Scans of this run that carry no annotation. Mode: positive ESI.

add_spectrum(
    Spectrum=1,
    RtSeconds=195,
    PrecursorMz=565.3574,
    msms=[(127.1326,8),(133.0964,10),(159.1141,10),(174.8788,7),(213.0682,9),(315.0630,7),(315.1618,7),(337.2577,8),(349.9211,7),(355.2508,21),(360.9459,10),(386.9938,8),(419.0881,8),(452.0801,7),(467.0440,9),(472.0437,9),(495.0078,9),(565.3522,100)]
)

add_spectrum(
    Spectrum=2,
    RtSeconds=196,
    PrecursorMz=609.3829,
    msms=[(87.0434,7),(229.0732,5),(355.2610,7),(386.1113,8),(390.8720,7),(430.3050,4),(438.8648,4),(491.0422,12),(496.9645,8),(510.7645,4),(513.1160,7),(533.2502,8),(552.2180,5),(554.1910,7),(609.3840,100)]
)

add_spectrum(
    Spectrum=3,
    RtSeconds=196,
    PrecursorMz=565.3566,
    msms=[(81.0691,7),(159.1212,9),(201.0549,7),(222.8979,8),(276.8479,10),(283.9326,9),(309.0151,6),(315.0382,7),(337.2410,9),(354.0422,8),(355.2641,18),(356.2737,7),(394.9524,7),(426.8945,8),(478.9331,6),(507.2516,6),(547.2856,6),(565.3574,100)]
)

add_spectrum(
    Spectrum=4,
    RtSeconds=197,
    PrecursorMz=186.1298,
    msms=[(75.0241,11),(104.0560,8),(107.0488,9),(117.0544,8),(127.0910,18),(132.9585,7),(145.1015,38),(161.0988,5),(162.9996,15),(163.0871,13),(163.1151,100),(164.1155,19),(181.0415,6),(181.1178,15),(181.1656,9)]
)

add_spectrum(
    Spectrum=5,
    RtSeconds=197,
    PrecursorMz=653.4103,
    msms=[(125.0209,5),(143.0518,5),(185.1621,5),(190.9226,4),(292.8781,4),(390.8552,4),(443.1382,4),(467.1894,7),(471.0908,5),(545.7673,4),(561.5375,5),(564.8525,5),(589.0396,5),(606.9589,5),(633.3423,5),(650.3614,6),(650.3879,6),(653.4079,100)]
)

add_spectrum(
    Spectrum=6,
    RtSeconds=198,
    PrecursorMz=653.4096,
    msms=[(80.9451,7),(128.0538,8),(200.9482,7),(219.8609,6),(220.8657,5),(238.8822,6),(250.9332,6),(335.0097,7),(338.8619,6),(340.8666,8),(380.2746,5),(381.0183,6),(394.8314,6),(420.8784,5),(613.2061,6),(620.8797,6),(629.3190,7),(653.4073,100)]
)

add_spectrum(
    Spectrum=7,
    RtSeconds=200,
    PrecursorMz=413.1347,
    msms=[(76.0390,9),(127.0869,8),(142.9377,100),(144.9326,5),(177.1094,6),(198.1052,6),(213.1604,8),(227.1824,7),(232.9686,5),(234.0938,6),(296.1002,6),(306.8979,12),(343.2007,7),(364.9587,6),(371.2185,4),(388.2538,5),(390.2213,11),(413.1398,11)]
)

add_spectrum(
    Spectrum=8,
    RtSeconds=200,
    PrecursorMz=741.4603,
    msms=[(170.1018,5),(254.8257,7),(271.1986,5),(364.8881,5),(365.7261,7),(410.9727,6),(412.9052,5),(504.7232,7),(508.9919,8),(514.8420,5),(542.5693,8),(590.2623,5),(625.2311,7),(640.9141,5),(664.3535,7),(698.9717,6),(738.3787,9),(741.4520,100)]
)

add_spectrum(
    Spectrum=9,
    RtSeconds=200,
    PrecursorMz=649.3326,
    msms=[(109.0979,10),(116.9908,14),(145.0962,10),(155.0115,9),(156.0978,20),(176.1339,10),(178.0216,12),(199.1433,9),(219.0974,10),(219.1333,100),(220.1345,39),(278.8818,10),(297.9598,11),(313.1404,10),(363.1442,17),(376.8147,12),(387.2202,12),(649.3396,37)]
)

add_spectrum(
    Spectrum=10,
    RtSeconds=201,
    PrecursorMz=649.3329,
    msms=[(156.1004,13),(212.9081,3),(219.1309,100),(220.1313,7),(268.1441,4),(323.1952,5),(330.0934,5),(342.9909,4),(431.2044,5),(554.2049,4),(559.1272,4),(588.7582,4),(591.1202,4),(605.3542,5),(625.1950,4),(630.2797,4),(646.9605,4),(649.3309,12)]
)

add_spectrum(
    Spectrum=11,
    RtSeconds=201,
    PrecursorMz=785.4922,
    msms=[(142.9354,9),(220.9929,6),(250.1675,8),(258.8174,5),(270.1358,8),(336.9660,4),(338.1882,6),(339.2267,5),(346.8515,6),(435.0698,5),(535.1299,8),(571.8740,6),(582.7340,5),(584.8587,6),(718.3110,5),(744.1349,5),(746.9923,8),(785.4853,100)]
)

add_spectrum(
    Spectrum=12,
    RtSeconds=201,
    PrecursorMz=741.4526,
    msms=[(210.8436,38),(381.0340,25),(402.7601,28),(471.1131,21),(488.8605,28),(508.9596,22),(541.9025,25),(544.7159,22),(550.7836,23),(608.2518,22),(611.0753,25),(612.4402,25),(615.9885,26),(645.8171,31),(653.0396,33),(664.7265,32),(668.9630,22),(739.4438,100)]
)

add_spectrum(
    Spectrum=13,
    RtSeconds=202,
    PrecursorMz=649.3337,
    msms=[(84.0796,7),(156.1019,16),(157.1032,17),(173.1265,10),(219.1327,100),(220.1340,13),(267.2034,7),(296.9741,7),(317.1416,7),(479.9378,8),(526.6616,7),(572.7186,9),(604.8968,10),(604.9527,8),(605.3329,10),(621.0534,7),(629.4542,8),(649.3271,16)]
)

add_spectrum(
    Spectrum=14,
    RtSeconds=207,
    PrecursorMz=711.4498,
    msms=[(181.0852,3),(226.9482,4),(262.8873,3),(277.1326,4),(305.9037,4),(362.7520,3),(363.9728,4),(369.0147,4),(407.8050,3),(476.0771,4),(543.2762,3),(628.9998,6),(640.6326,6),(643.2447,4),(650.3245,3),(652.7784,3),(677.0005,4),(711.4468,100)]
)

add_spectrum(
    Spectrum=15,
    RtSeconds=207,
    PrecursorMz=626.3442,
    msms=[(179.1068,3),(196.1391,4),(264.1573,3),(297.2328,4),(414.2948,6),(415.9732,4),(416.9818,4),(432.3047,35),(433.3101,9),(450.3226,18),(478.8254,4),(541.0104,9),(559.0200,4),(622.0243,6),(623.0328,100),(623.3991,14),(624.0399,27),(624.4071,8)]
)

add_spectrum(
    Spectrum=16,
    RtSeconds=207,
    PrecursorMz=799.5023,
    msms=[(191.1228,6),(201.1257,7),(304.7838,6),(313.2057,9),(343.1362,5),(432.9641,5),(437.0066,6),(571.1069,5),(589.9987,6),(646.7497,6),(684.1569,5),(684.9640,7),(688.6541,7),(693.7737,6),(704.7705,6),(774.4517,6),(797.0007,6),(799.4986,100)]
)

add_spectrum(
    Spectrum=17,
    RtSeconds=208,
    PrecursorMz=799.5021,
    msms=[(90.0619,4),(178.9819,4),(204.0803,5),(256.9959,5),(364.3099,4),(412.9553,4),(459.2132,5),(522.7747,4),(600.7049,5),(654.7865,4),(684.9531,5),(696.8251,5),(697.2206,4),(713.6716,5),(742.2819,5),(752.3026,5),(797.0028,6),(799.5025,100)]
)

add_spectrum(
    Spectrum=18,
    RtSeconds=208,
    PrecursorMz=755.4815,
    msms=[(277.0663,4),(288.9053,4),(332.9603,4),(349.2732,7),(351.1765,5),(392.8190,5),(481.2645,5),(486.1859,7),(526.7849,3),(534.8949,7),(548.7233,4),(590.7618,7),(593.8657,4),(597.2437,4),(598.2261,4),(665.9317,3),(696.8421,4),(755.4754,100)]
)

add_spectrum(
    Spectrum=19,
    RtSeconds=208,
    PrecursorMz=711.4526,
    msms=[(306.8914,8),(351.1129,7),(451.3165,11),(462.8261,7),(471.7264,9),(512.2887,8),(551.4031,14),(578.9187,9),(581.7259,11),(609.4107,7),(639.9039,8),(652.2111,9),(652.9353,8),(684.7845,9),(693.9543,13),(709.3516,10),(709.4384,13),(711.4557,100)]
)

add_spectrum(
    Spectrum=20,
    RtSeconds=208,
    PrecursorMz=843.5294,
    msms=[(104.0521,9),(221.1611,8),(255.2109,11),(288.8347,9),(359.8592,7),(380.9072,7),(451.7092,10),(583.2755,8),(615.3012,9),(644.8663,8),(658.9243,7),(701.7363,8),(721.7308,7),(729.2155,9),(746.8495,7),(748.3052,11),(757.7461,7),(843.5286,100)]
)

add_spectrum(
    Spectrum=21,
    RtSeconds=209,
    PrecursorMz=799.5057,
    msms=[(220.9984,10),(305.1021,10),(309.1467,11),(366.1254,12),(416.9751,16),(475.9721,9),(490.9515,10),(512.9182,10),(570.2755,11),(594.1716,10),(624.3748,14),(643.9628,12),(645.9630,10),(720.0287,11),(720.2905,9),(744.2204,11),(753.0007,11),(799.5005,100)]
)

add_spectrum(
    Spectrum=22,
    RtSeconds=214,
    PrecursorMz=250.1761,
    msms=[(80.9484,10),(142.0095,16),(149.0540,14),(187.0631,11),(203.0309,10),(233.1115,7),(250.1731,100)]
)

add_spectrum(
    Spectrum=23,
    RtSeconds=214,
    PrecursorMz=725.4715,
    msms=[(187.1449,7),(252.1358,9),(356.8462,7),(361.2253,7),(442.9191,7),(451.8852,5),(552.7292,10),(554.9023,7),(582.8922,6),(585.9257,7),(591.3011,7),(604.1878,6),(613.2291,7),(616.2614,6),(626.9822,8),(700.9139,6),(720.6577,6),(725.4674,100)]
)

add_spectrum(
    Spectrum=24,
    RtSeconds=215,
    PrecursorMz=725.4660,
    msms=[(149.0427,5),(192.8715,5),(241.9292,6),(331.1372,5),(346.8411,6),(362.1920,4),(383.8238,5),(416.8650,5),(534.9888,5),(542.6886,5),(548.1468,5),(558.5138,5),(575.1791,8),(644.0104,6),(670.3145,5),(700.0129,5),(711.8486,5),(725.4648,100)]
)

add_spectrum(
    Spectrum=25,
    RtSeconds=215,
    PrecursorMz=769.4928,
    msms=[(88.0477,5),(235.2015,5),(299.0931,4),(310.7706,4),(322.1624,7),(354.9453,4),(356.1627,4),(418.7559,4),(535.9708,5),(540.1393,4),(599.3998,4),(617.9329,4),(664.8834,5),(665.0285,5),(666.4367,7),(747.7939,6),(753.2891,5),(769.4943,100)]
)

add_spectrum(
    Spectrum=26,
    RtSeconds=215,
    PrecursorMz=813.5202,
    msms=[(158.9073,9),(194.0817,8),(362.0291,13),(392.7726,7),(424.0423,9),(428.2414,14),(474.6826,15),(574.9171,9),(581.2525,12),(600.7473,7),(639.3259,17),(643.3472,11),(679.0668,10),(687.3500,9),(732.8985,18),(732.9495,8),(751.2306,10),(813.5215,100)]
)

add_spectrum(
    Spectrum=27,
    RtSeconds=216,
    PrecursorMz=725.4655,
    msms=[(139.0302,7),(216.9218,8),(259.1196,8),(260.0898,9),(286.9499,7),(452.4646,7),(515.9617,9),(535.9514,7),(562.7395,6),(565.9475,8),(576.2220,10),(579.0253,7),(617.2156,7),(628.9985,7),(648.6440,7),(662.9479,7),(668.2115,9),(725.4662,100)]
)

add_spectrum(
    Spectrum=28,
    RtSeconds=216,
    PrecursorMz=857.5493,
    msms=[(135.0442,11),(294.8839,8),(372.9684,7),(374.2102,8),(406.8379,7),(590.7495,8),(599.2360,7),(656.7398,7),(695.9777,7),(701.2732,7),(735.0811,8),(745.0439,8),(755.3267,8),(798.2931,7),(804.5355,8),(827.4169,11),(844.2040,11),(857.5552,100)]
)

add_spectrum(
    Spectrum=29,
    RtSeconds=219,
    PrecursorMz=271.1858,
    msms=[(187.1462,5),(189.1558,6),(195.1346,25),(208.0315,4),(215.0914,6),(255.1527,5),(271.1844,100)]
)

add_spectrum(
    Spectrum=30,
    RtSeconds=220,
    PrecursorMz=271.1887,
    msms=[(118.9874,7),(156.0097,6),(159.0177,6),(195.1351,8),(212.2376,9),(220.9531,8),(252.1648,6),(253.0833,6),(253.1626,7),(256.2627,5),(271.1854,100)]
)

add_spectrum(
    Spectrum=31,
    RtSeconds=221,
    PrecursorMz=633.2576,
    msms=[(156.9484,9),(190.0852,9),(199.0829,9),(208.9754,10),(216.9632,10),(229.1332,11),(261.2146,9),(281.0945,9),(285.1151,10),(299.1372,45),(300.1499,26),(301.1307,30),(411.1616,23),(430.1635,16),(504.9876,9),(571.2295,12),(581.3387,9),(633.2563,100)]
)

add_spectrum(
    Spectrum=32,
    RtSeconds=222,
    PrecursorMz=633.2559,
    msms=[(196.1100,8),(255.1200,8),(273.1218,15),(299.1306,24),(300.1459,22),(315.1343,9),(324.9708,10),(327.1298,11),(335.1307,8),(394.9795,8),(399.8000,8),(406.8763,8),(427.1601,9),(455.1892,8),(491.0988,10),(549.9101,9),(619.5645,8),(633.2559,100)]
)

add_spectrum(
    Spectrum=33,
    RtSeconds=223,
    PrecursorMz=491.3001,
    msms=[(89.0584,13),(103.0739,7),(116.0807,8),(117.0553,8),(133.0761,8),(209.1254,8),(231.1241,6),(231.9343,7),(271.0733,9),(282.1754,8),(373.9752,11),(387.1400,7),(390.8044,6),(390.8890,6),(431.2361,5),(480.3126,6),(488.2880,7),(491.2964,100)]
)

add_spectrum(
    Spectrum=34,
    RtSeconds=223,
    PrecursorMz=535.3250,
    msms=[(131.1037,54),(158.0878,60),(165.0991,61),(177.1115,89),(187.1059,68),(233.1372,53),(282.1738,70),(357.3078,100),(360.2552,56),(402.4131,60),(413.8666,47),(421.1223,49),(431.1039,51),(436.2317,49),(462.7676,53),(487.0199,54),(499.1054,49),(511.2362,58)]
)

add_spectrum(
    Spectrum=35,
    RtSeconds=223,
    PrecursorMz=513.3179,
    msms=[(160.0999,7),(191.1305,8),(220.1469,7),(279.2773,7),(304.1315,5),(377.1957,5),(392.8841,5),(429.9997,8),(433.9221,6),(436.1195,6),(447.2695,5),(495.2038,6),(495.3047,6),(499.1993,4),(510.2919,5),(510.8065,6),(511.3629,5),(513.3143,100)]
)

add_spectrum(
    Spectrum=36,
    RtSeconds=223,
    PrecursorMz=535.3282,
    msms=[(89.0595,11),(99.0422,8),(202.1120,13),(250.1764,8),(256.2089,11),(256.8138,9),(311.2056,9),(372.9070,14),(396.3001,9),(466.6967,12),(467.2903,10),(476.1628,10),(495.5941,11),(496.9689,11),(509.7665,10),(514.1107,10),(532.8211,14),(535.3348,100)]
)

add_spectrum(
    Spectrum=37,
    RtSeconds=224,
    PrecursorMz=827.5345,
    msms=[(80.9468,16),(132.9871,16),(205.1289,14),(311.0062,9),(382.0464,8),(402.8671,8),(456.7906,15),(552.8967,10),(554.7007,10),(627.1003,10),(648.4232,10),(658.0146,9),(708.2239,9),(713.0243,9),(733.7628,10),(762.7998,8),(808.8935,9),(827.5335,100)]
)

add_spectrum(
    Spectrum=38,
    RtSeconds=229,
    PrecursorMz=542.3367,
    msms=[(89.0562,12),(101.0592,11),(103.0739,13),(147.0992,16),(150.9316,7),(210.9695,7),(271.9500,8),(293.1492,9),(323.2037,14),(385.3411,9),(394.0384,7),(416.0398,8),(454.0494,8),(454.3330,9),(473.1591,8),(527.4190,9),(529.9191,7),(542.3327,100)]
)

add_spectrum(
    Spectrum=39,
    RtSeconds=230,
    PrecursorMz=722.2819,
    msms=[(285.1221,6),(299.1359,100),(300.1420,12),(309.1418,6),(333.2814,7),(353.1849,7),(406.1302,8),(407.1413,10),(418.1400,43),(419.1552,6),(420.9118,8),(424.1486,6),(464.8298,6),(588.7609,6),(696.8683,6),(704.2637,8),(705.2855,24),(718.9307,6)]
)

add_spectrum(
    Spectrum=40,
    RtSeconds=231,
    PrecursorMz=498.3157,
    msms=[(103.0758,13),(147.0996,8),(161.1152,9),(171.1010,12),(187.1111,12),(234.0842,10),(284.9913,6),(301.2522,19),(306.7634,11),(373.3170,11),(384.9554,6),(387.0662,7),(415.2570,9),(447.8752,10),(451.0191,16),(461.9442,8),(496.2780,10),(498.3092,100)]
)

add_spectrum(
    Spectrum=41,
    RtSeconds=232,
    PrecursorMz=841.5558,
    msms=[(163.0222,15),(169.2164,8),(226.9526,9),(299.0371,7),(307.2333,10),(359.2896,9),(488.9386,11),(495.1854,11),(542.8336,8),(562.1487,7),(643.9976,13),(721.0653,7),(723.1932,9),(728.8070,13),(733.1613,7),(750.1960,7),(796.1627,14),(841.5475,100)]
)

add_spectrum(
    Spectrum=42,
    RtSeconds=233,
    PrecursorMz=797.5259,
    msms=[(80.9470,7),(226.9462,10),(254.8300,9),(401.1596,10),(411.2993,13),(477.9449,13),(505.2615,10),(548.9113,9),(559.7995,8),(596.7265,8),(598.8420,11),(600.9149,7),(640.8490,10),(677.9297,8),(696.8879,9),(777.0756,10),(795.4365,10),(797.5272,100)]
)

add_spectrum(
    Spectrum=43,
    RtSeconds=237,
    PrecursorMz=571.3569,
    msms=[(87.0442,7),(116.0813,10),(132.9815,7),(161.1169,9),(165.0959,7),(188.9575,7),(200.1177,7),(216.9231,8),(262.1521,6),(289.1833,9),(304.1291,7),(318.9963,7),(372.0341,8),(434.9362,8),(462.3126,6),(498.6092,7),(508.4731,6),(571.3564,100)]
)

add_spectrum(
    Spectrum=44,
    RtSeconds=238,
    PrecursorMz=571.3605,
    msms=[(89.0561,6),(104.0749,5),(133.0858,10),(147.1049,5),(191.1321,5),(275.2063,5),(288.9165,5),(289.1607,6),(318.9888,6),(321.2281,5),(384.7956,5),(395.3058,5),(409.2613,5),(450.7993,5),(535.8269,7),(538.0145,6),(568.2556,7),(571.3548,100)]
)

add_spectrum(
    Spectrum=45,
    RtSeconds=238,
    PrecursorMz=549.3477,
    msms=[(103.0750,17),(147.0801,7),(147.1011,7),(173.1198,7),(220.1193,9),(294.7838,9),(298.9193,7),(314.0898,7),(343.1252,10),(353.2855,9),(358.1207,7),(504.9618,7),(529.2170,13),(530.2015,12),(531.1895,7),(546.4822,8),(547.2200,7),(549.3434,100)]
)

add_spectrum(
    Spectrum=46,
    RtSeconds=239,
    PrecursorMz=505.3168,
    msms=[(147.0983,12),(210.8477,9),(250.7940,9),(256.0861,7),(267.1098,12),(284.9912,8),(313.0246,12),(326.7119,8),(329.2498,7),(357.1852,7),(374.0486,11),(410.1390,8),(420.8129,7),(429.2665,6),(440.9667,7),(466.9459,9),(481.2025,6),(505.3096,100)]
)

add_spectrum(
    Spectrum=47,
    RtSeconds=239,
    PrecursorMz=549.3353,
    msms=[(87.0411,9),(89.0588,11),(190.0827,10),(191.1291,14),(205.1436,11),(222.0214,12),(233.1440,9),(289.1793,12),(379.9606,10),(417.2510,9),(438.0384,9),(448.8822,9),(488.2272,9),(489.0650,11),(529.1701,10),(529.2146,9),(530.1932,9),(549.3399,100)]
)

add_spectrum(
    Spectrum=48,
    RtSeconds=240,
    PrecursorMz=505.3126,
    msms=[(80.9456,90),(89.0596,74),(103.0775,90),(147.1030,90),(178.9559,77),(196.0265,80),(253.1337,87),(259.8962,97),(260.8534,82),(260.9077,97),(294.8934,74),(301.1107,95),(308.7526,72),(331.8957,80),(366.6517,100),(415.1403,72),(429.9135,87),(469.6517,77)]
)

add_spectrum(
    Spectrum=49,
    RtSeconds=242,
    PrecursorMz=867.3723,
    msms=[(254.8187,4),(349.2586,4),(426.7926,5),(437.1905,10),(453.1669,100),(454.1666,44),(455.1656,14),(628.8130,6),(667.9060,5),(696.9232,4),(696.9991,5),(703.8265,4),(760.6460,5),(772.5922,5),(792.9041,5),(809.1813,6),(829.1349,5),(847.0019,4)]
)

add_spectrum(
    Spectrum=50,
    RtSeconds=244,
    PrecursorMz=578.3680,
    msms=[(89.0614,12),(103.0714,12),(147.0942,11),(175.1325,18),(176.1160,17),(186.9988,10),(237.1662,11),(249.1693,12),(250.1763,13),(263.1800,9),(273.0077,9),(277.1952,12),(295.1771,9),(407.1744,11),(453.3170,12),(458.8234,10),(517.1846,12),(578.3693,100)]
)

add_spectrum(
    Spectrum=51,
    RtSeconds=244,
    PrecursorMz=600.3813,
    msms=[(89.0628,8),(103.0720,10),(137.1255,10),(143.1047,10),(191.1319,13),(213.1061,6),(223.1430,7),(263.1831,9),(320.1850,8),(359.2124,9),(382.8944,7),(424.8914,9),(498.7416,11),(516.7288,6),(549.0773,13),(574.0064,8),(584.7618,6),(600.3768,100)]
)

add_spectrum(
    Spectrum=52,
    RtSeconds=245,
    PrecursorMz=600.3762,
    msms=[(130.0874,11),(140.0925,14),(191.1217,8),(212.9221,10),(243.2038,8),(352.2433,13),(408.1500,12),(412.8216,8),(422.8332,11),(448.8511,9),(498.0484,9),(509.1360,10),(516.7181,8),(542.8101,8),(544.2295,9),(564.3445,10),(567.4247,8),(600.3788,100)]
)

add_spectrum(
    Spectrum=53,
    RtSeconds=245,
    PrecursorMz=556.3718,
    msms=[(117.0523,53),(117.0861,49),(154.1101,57),(177.1057,63),(205.1413,100),(321.2233,43),(322.2689,34),(322.9498,76),(338.9107,32),(344.8118,50),(345.1695,32),(354.9360,35),(389.2298,46),(405.2575,40),(416.2811,31),(441.0607,43),(490.9898,37),(509.2014,37)]
)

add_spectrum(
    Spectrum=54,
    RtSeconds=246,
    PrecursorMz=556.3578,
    msms=[(147.0995,92),(177.1157,77),(220.9129,100),(235.1544,82),(263.1804,85),(318.1621,57),(337.9713,70),(342.9155,62),(354.0118,100),(392.0525,45),(399.2654,57),(423.9595,77),(470.8384,50),(487.0172,67),(494.7193,85),(495.1567,55),(511.1616,50),(521.1320,43)]
)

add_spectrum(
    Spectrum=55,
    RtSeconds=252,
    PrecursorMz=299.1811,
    msms=[(80.9480,8),(173.0862,9),(181.1556,7),(243.1756,7),(253.1768,31),(263.2001,5),(299.1807,100)]
)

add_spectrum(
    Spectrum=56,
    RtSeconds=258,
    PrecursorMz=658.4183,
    msms=[(87.0410,12),(140.0338,9),(147.1026,13),(170.9641,9),(176.1194,12),(226.9578,9),(252.1449,14),(343.2097,8),(456.6994,10),(466.9923,9),(489.2955,9),(505.1967,9),(517.0518,9),(534.7669,9),(536.7930,9),(565.2591,9),(590.3149,10),(658.4185,100)]
)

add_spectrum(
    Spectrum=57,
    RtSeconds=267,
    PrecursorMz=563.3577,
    msms=[(180.1108,16),(188.9117,11),(192.8922,7),(272.9058,9),(303.1087,8),(342.8724,7),(373.0825,8),(382.0571,13),(453.2935,8),(463.1655,8),(464.1913,7),(477.8063,10),(524.2441,13),(544.0032,15),(553.5007,12),(557.4102,10),(561.1430,10),(563.3572,100)]
)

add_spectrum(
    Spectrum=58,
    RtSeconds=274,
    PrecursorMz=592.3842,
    msms=[(82.0242,12),(137.9873,9),(143.1038,8),(171.1015,11),(190.9714,13),(204.1711,9),(301.1498,29),(302.1538,10),(317.1749,8),(322.8836,8),(386.8540,8),(386.9184,12),(412.2806,15),(531.0030,9),(547.5135,10),(589.3756,8),(590.3942,12),(592.3788,100)]
)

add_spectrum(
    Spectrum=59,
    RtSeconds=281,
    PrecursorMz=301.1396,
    msms=[(88.0723,6),(90.9782,7),(99.1156,8),(121.1026,6),(122.1017,4),(149.1306,10),(152.1133,6),(153.1209,13),(155.1388,3),(184.0720,7),(185.1535,5),(203.1380,8),(209.1938,4),(247.2318,6),(282.2875,4),(283.2714,5),(301.1384,100)]
)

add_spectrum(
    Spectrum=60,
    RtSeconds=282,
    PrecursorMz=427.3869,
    msms=[(121.1011,5),(140.0219,6),(197.9747,6),(232.8470,7),(267.2709,6),(311.2763,7),(312.7694,6),(319.9113,8),(324.0020,4),(324.3275,100),(325.3270,24),(326.3456,8),(331.1493,6),(354.1292,7),(375.2422,7),(383.2553,7),(414.0068,6),(427.3814,16)]
)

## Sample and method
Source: Homo sapiens
Acquired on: maXis
Project: DrugMetabolism
